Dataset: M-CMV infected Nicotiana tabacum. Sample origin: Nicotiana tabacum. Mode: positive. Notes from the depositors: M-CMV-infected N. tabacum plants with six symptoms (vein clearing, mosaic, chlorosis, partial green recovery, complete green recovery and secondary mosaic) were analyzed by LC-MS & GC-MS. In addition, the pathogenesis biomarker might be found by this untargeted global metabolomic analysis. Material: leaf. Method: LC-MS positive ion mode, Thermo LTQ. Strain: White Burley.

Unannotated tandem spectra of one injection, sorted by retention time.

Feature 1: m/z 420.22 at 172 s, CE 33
294.94:100 259.17:43 270.90:28 276.96:19 252.91:15 217.07:13 241.02:12 205.14:12 144.98:9 162.92:8 187.07:7 222.88:6 258.55:6 234.98:5

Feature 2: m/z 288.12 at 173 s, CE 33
270.98:100 252.92:79 235.03:19 252.25:17 270.28:17 216.99:9 160.99:9 180.12:8

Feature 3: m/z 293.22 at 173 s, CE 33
275.35:100 274.54:88 283.27:70 249.06:68 209.19:48 256.54:47 269.13:46 215.18:44 261.12:33 230.74:32 260.16:29 233.57:27 206.89:26 234.18:23

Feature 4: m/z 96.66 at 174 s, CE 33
96.89:100 95.95:90

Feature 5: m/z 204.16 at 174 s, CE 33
186.86:100

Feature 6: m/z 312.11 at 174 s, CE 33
294.94:100 162.90:9

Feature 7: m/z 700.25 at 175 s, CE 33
234.96:100 341.27:84 323.29:20 358.72:14 291.22:8 205.05:7 520.28:7 519.49:6 520.94:6 271.24:6 682.39:3

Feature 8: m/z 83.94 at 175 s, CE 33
83.87:100

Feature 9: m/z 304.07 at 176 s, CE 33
286.94:100 199.03:24 286.29:19 285.29:4

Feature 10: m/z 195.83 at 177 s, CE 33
163.82:100 163.06:21 177.04:6 181.86:5 178.01:5

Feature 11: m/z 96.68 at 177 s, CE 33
96.90:100 95.87:98

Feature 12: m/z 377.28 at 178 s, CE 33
243.20:100 359.30:16 244.15:11 360.26:3
